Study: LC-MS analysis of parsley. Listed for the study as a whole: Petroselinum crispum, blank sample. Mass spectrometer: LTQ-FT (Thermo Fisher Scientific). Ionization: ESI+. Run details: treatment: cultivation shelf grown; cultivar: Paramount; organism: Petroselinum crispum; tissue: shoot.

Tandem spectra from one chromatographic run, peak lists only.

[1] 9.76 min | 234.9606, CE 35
97.116,8 | 104.953,4 | 123.156,5 | 130.101,11 | 161.942,2
176.791,3 | 179.036,100 | 179.990,3 | 186.993,3 | 190.856,17
192.207,2 | 204.907,8 | 206.924,16 | 207.866,2 | 214.986,3
217.185,84 | 217.976,9 | 220.852,5 | 223.250,16 | 224.862,12
234.960,2

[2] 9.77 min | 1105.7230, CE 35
527.067,89 | 869.031,56 | 989.986,100

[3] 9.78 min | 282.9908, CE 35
121.097,5 | 124.087,9 | 135.081,5 | 163.185,11 | 178.220,7
199.046,4 | 200.029,5 | 211.855,5 | 213.162,19 | 214.989,4
222.203,5 | 223.060,8 | 223.958,3 | 225.044,11 | 226.120,11
227.068,3 | 237.040,53 | 238.076,10 | 239.151,39 | 241.293,27
242.073,100 | 253.239,11 | 255.008,28 | 255.925,7 | 262.028,11
264.156,4 | 265.020,42 | 273.237,12

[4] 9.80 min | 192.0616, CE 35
151.020,13 | 163.989,100 | 171.083,15 | 174.824,3 | 179.013,7

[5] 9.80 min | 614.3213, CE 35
214.901,5 | 230.000,2 | 468.944,3 | 498.969,3 | 499.856,5
500.728,3 | 540.105,4 | 540.989,3 | 556.973,5 | 557.974,3
567.894,100 | 568.943,16 | 572.942,2 | 584.516,15 | 585.477,42
587.063,4

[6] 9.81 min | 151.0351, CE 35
109.919,100 | 127.916,6

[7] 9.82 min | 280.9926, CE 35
235.001,2 | 237.003,3 | 239.215,11 | 239.923,100 | 253.079,5
263.076,3

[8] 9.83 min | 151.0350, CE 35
109.918,100 | 127.911,6

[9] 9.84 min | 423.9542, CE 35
382.937,100 | 400.385,25

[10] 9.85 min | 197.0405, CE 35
84.883,3 | 139.140,6 | 145.066,3 | 151.021,23 | 153.017,22
155.135,17 | 155.909,100 | 167.020,4 | 169.004,10 | 172.880,6
173.939,22 | 176.223,35 | 177.007,10 | 179.218,13 | 185.149,13
187.010,3 | 192.045,2

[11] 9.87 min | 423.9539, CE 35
382.945,100 | 400.376,22

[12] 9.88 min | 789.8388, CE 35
297.029,3 | 354.155,2 | 412.181,3 | 428.019,2 | 430.080,3
562.105,7 | 584.742,3 | 638.909,4 | 658.048,5 | 658.979,3
670.024,3 | 671.698,3 | 673.759,100 | 675.066,48 | 675.999,79
676.814,3 | 686.729,3 | 691.758,3 | 693.861,5 | 742.657,7
744.200,3 | 773.939,9

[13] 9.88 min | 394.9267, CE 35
198.877,6 | 201.006,10 | 240.849,7 | 256.858,6 | 279.181,32
281.098,67 | 281.712,7 | 298.828,28 | 320.883,40 | 322.056,18
330.969,11 | 337.167,8 | 338.266,25 | 339.187,6 | 348.298,47
349.115,22 | 350.881,100 | 353.070,44 | 354.946,7 | 357.146,7
359.019,19 | 365.293,6 | 366.952,74 | 367.949,16 | 370.839,17
376.922,26 | 382.467,13 | 385.027,15

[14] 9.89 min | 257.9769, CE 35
198.960,100 | 212.048,14 | 213.060,6 | 216.086,6 | 216.920,20
234.959,3 | 239.015,15 | 239.973,58

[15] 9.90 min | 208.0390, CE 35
92.953,24 | 122.116,39 | 135.917,12 | 137.866,16 | 147.027,26
163.852,19 | 166.989,100 | 180.156,28 | 184.971,17 | 187.107,100
190.126,71 | 192.025,51 | 194.120,73 | 195.990,15 | 199.116,7

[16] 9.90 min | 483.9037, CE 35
339.000,7 | 352.944,16 | 354.021,38 | 355.072,17 | 367.987,3
369.034,100 | 369.931,90 | 370.899,35 | 371.952,20 | 372.825,8
386.007,4 | 386.917,39 | 387.884,49 | 388.843,11 | 409.012,4
409.980,4 | 411.110,3 | 427.856,5 | 437.154,4 | 437.992,3
454.910,4 | 456.075,8 | 457.052,4 | 473.091,2

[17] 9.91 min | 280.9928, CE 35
109.082,2 | 182.902,2 | 198.956,3 | 213.147,2 | 236.167,11
237.030,14 | 239.079,9 | 241.931,100 | 254.889,10 | 256.715,3
264.926,14 | 267.287,3

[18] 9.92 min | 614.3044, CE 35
214.938,11 | 229.958,2 | 459.085,4 | 469.016,4 | 483.846,4
485.021,5 | 498.252,2 | 499.990,13 | 500.952,11 | 540.132,4
541.027,4 | 556.961,14 | 557.951,4 | 566.936,6 | 567.883,100
568.988,18 | 572.896,5 | 584.930,30 | 585.756,32 | 586.404,8
587.008,5 | 587.954,3

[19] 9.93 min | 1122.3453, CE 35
534.414,3 | 546.309,2 | 566.134,2 | 654.372,3 | 666.138,7
678.235,6 | 756.079,3 | 766.178,5 | 767.301,7 | 777.993,11
779.238,7 | 790.326,5 | 878.151,16 | 879.094,7 | 890.141,35
898.112,2 | 950.295,4 | 970.238,7 | 971.344,8 | 990.087,100
990.964,11 | 1007.470,9

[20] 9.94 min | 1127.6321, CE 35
426.857,5 | 470.099,2 | 769.065,3 | 784.483,8 | 785.871,5
867.681,4 | 868.998,4 | 882.704,5 | 884.120,6 | 898.811,63
900.016,15 | 905.066,7 | 996.892,3 | 1012.727,100 | 1013.994,28

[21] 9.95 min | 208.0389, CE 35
164.097,27 | 167.031,26 | 177.205,17 | 178.001,29 | 180.031,31
186.838,66 | 190.216,100 | 191.952,70 | 193.225,33 | 194.019,36

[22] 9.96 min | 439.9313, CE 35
198.937,13 | 214.958,9 | 310.342,19 | 311.023,10 | 313.004,7
323.040,10 | 324.972,89 | 325.946,100 | 327.040,43 | 342.890,31
343.964,20 | 344.831,17 | 366.971,8 | 380.173,10 | 384.958,5
393.230,36 | 393.992,28 | 396.298,5 | 399.095,8 | 410.941,28
412.149,16 | 413.095,9 | 417.181,10 | 421.203,6 | 421.936,7
427.050,11 | 427.880,10 | 429.659,7

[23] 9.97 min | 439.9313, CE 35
214.900,13 | 297.081,10 | 314.774,3 | 326.144,2 | 326.958,7
328.002,18 | 328.916,100 | 345.107,6 | 345.846,6 | 382.955,4
395.160,7 | 396.095,6 | 400.374,3 | 423.118,4

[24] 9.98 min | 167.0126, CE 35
125.880,100

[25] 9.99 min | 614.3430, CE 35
214.892,19 | 458.884,4 | 468.895,4 | 469.952,3 | 482.823,2
485.035,5 | 498.098,4 | 498.835,5 | 499.975,10 | 500.993,14
502.730,3 | 517.448,3 | 539.907,4 | 540.885,10 | 541.982,2
556.794,20 | 557.780,5 | 567.839,100 | 568.921,14 | 572.355,2
573.055,8 | 575.976,2 | 584.118,4 | 585.278,45 | 586.307,15
587.045,9 | 588.913,4 | 590.912,2

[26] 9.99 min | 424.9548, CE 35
215.038,3 | 271.177,5 | 295.206,7 | 309.067,36 | 310.040,29
310.961,92 | 311.993,12 | 326.782,3 | 327.785,10 | 328.906,32
346.108,2 | 346.989,4 | 351.025,7 | 352.910,14 | 370.757,8
378.195,5 | 379.078,42 | 381.082,13 | 382.936,100 | 383.923,66
395.775,12 | 396.881,28 | 398.694,3 | 400.156,20 | 400.874,13
403.763,3 | 407.161,5 | 414.981,6

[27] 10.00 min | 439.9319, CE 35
239.878,7 | 310.067,23 | 310.880,7 | 320.185,5 | 323.090,7
324.939,100 | 325.927,98 | 327.049,59 | 338.200,5 | 342.880,25
343.929,47 | 344.933,20 | 352.870,6 | 361.110,5 | 365.892,8
381.988,10 | 384.867,9 | 393.069,35 | 393.965,21 | 396.114,9
398.886,8 | 411.067,37 | 411.972,25 | 416.766,15 | 417.662,6
421.139,5 | 425.869,18 | 430.083,9

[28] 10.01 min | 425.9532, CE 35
311.088,2 | 312.285,3 | 313.091,18 | 330.660,3 | 383.293,5
384.197,29 | 384.925,100 | 401.313,9 | 401.928,2

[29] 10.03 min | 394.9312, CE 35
198.900,9 | 223.806,4 | 239.133,13 | 240.951,6 | 244.909,3
257.061,4 | 279.203,21 | 280.332,17 | 281.110,27 | 282.342,3
283.951,5 | 298.967,6 | 318.179,3 | 320.678,17 | 337.133,15
338.239,11 | 339.091,6 | 345.396,4 | 348.270,16 | 349.256,21
351.026,100 | 353.076,5 | 356.897,5 | 365.449,6 | 367.112,16
367.973,7 | 368.965,5 | 377.009,11

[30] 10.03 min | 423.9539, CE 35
198.889,7 | 310.132,3 | 310.993,7 | 312.107,14 | 313.017,100
329.915,9 | 330.791,8 | 353.078,2 | 379.156,6 | 379.992,9
382.050,2 | 383.787,32 | 384.926,77 | 397.738,3 | 401.391,15
402.368,15 | 404.900,2

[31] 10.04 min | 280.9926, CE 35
180.219,38 | 183.062,4 | 193.085,3 | 199.897,4 | 216.200,3
222.870,2 | 224.074,5 | 225.026,4 | 225.809,6 | 236.072,30
237.998,11 | 238.915,6 | 240.068,12 | 240.888,100 | 253.784,10
254.764,5 | 258.738,8 | 261.005,5 | 263.768,12 | 265.045,7
265.980,3 | 271.896,2 | 277.321,2

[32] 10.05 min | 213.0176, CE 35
139.854,4 | 154.999,8 | 167.001,11 | 169.220,24 | 169.958,100
172.015,6 | 183.074,6 | 184.995,12 | 185.912,45 | 195.034,49
200.862,2

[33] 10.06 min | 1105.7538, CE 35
689.184,100 | 833.006,41 | 891.419,46 | 919.854,48 | 989.768,97
990.703,31 | 1009.632,45 | 1059.797,61

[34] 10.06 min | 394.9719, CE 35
198.879,6 | 238.981,8 | 240.913,6 | 257.114,9 | 279.222,8
280.242,16 | 281.237,19 | 308.152,5 | 321.196,11 | 322.016,8
338.221,10 | 348.268,7 | 349.153,21 | 350.840,100 | 351.849,6
353.173,27 | 354.003,14 | 356.276,7 | 357.129,16 | 358.961,11
362.681,7 | 365.088,10 | 367.015,19 | 368.662,9 | 370.887,8
373.906,5 | 377.017,39 | 385.869,12

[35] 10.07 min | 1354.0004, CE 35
1235.778,7 | 1307.143,100

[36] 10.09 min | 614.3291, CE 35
214.986,2 | 458.850,4 | 461.117,2 | 499.016,4 | 500.046,7
501.170,4 | 540.899,2 | 567.880,100 | 568.972,8 | 584.684,13
585.544,30 | 586.637,5 | 596.003,3

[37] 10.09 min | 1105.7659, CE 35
431.081,41 | 669.686,68 | 885.903,100 | 960.978,42 | 1059.782,27

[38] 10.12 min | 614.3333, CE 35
214.932,8 | 459.028,6 | 471.391,2 | 484.995,3 | 498.922,4
499.978,10 | 501.058,5 | 517.305,2 | 518.149,3 | 541.148,2
557.032,5 | 567.913,100 | 568.951,26 | 584.179,4 | 585.128,26
586.022,13 | 586.712,8 | 595.817,7 | 605.451,3

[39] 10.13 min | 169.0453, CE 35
127.925,100 | 145.905,6

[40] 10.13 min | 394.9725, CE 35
175.137,7 | 201.032,12 | 216.249,11 | 238.910,20 | 240.892,11
248.113,13 | 258.987,9 | 279.249,27 | 280.004,17 | 281.100,24
282.805,16 | 299.001,18 | 304.999,9 | 320.895,34 | 333.265,8
336.710,24 | 348.185,13 | 349.146,52 | 350.266,23 | 350.981,100
352.069,30 | 366.959,31 | 368.260,37 | 370.704,36 | 376.800,60
381.693,10 | 382.456,9 | 386.007,10

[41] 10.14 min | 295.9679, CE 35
182.918,11 | 201.085,4 | 249.152,6 | 250.118,4 | 252.125,2
254.845,100 | 268.894,3 | 269.847,4 | 272.956,5 | 275.299,3
277.220,7 | 277.997,5

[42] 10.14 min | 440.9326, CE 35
214.911,2 | 224.093,2 | 240.056,3 | 296.845,5 | 311.112,3
326.349,3 | 327.114,12 | 327.976,7 | 344.655,3 | 345.852,6
366.805,8 | 368.913,5 | 385.012,5 | 388.245,3 | 394.461,9
395.155,7 | 396.959,4 | 398.201,4 | 399.125,20 | 400.046,100
413.213,2 | 414.964,3 | 416.955,9 | 418.045,2 | 419.925,8
420.725,4 | 422.167,7 | 423.070,18

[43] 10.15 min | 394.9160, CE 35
186.891,10 | 200.923,19 | 221.040,8 | 248.180,13 | 265.185,8
279.258,12 | 280.950,40 | 283.347,8 | 316.875,7 | 319.000,18
321.059,17 | 322.157,13 | 330.976,8 | 336.357,12 | 339.153,13
348.431,22 | 349.168,47 | 350.878,73 | 353.117,38 | 354.011,100
354.772,13 | 357.991,14 | 367.172,23 | 370.788,25 | 377.017,80
380.471,9 | 382.118,17 | 385.109,21

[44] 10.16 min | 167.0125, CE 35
125.902,100

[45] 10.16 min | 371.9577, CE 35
176.960,6 | 215.029,7 | 243.906,3 | 255.954,3 | 256.945,13
259.012,3 | 261.013,4 | 287.978,3 | 298.094,3 | 305.130,3
312.875,33 | 325.031,24 | 326.102,12 | 326.972,35 | 328.021,8
328.986,21 | 330.855,100 | 342.797,3 | 343.860,16 | 345.066,22
347.881,10 | 348.780,15 | 353.280,15 | 354.092,28 | 355.090,6
356.198,8 | 358.122,3 | 363.086,17

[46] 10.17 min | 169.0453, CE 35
127.902,100 | 145.812,7

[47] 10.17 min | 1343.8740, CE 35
542.227,22 | 1228.595,100 | 1307.268,29

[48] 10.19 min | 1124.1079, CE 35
802.357,87 | 892.319,74 | 991.764,70 | 993.025,59 | 1009.684,63
1105.243,95 | 1124.108,100

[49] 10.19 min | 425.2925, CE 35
311.060,2 | 379.098,3 | 382.367,2 | 383.873,100 | 400.703,6

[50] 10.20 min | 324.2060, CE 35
212.098,3 | 268.139,100

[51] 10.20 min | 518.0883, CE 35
296.257,9 | 360.147,7 | 365.076,7 | 404.077,11 | 405.236,3
416.977,7 | 426.007,8 | 428.103,3 | 445.331,14 | 456.450,10
459.209,37 | 471.180,12 | 471.922,100 | 474.166,5 | 477.024,4
488.104,7 | 489.765,27 | 495.061,6 | 496.832,18 | 499.953,32
500.674,8 | 504.143,4 | 509.582,10 | 511.720,23 | 513.437,11
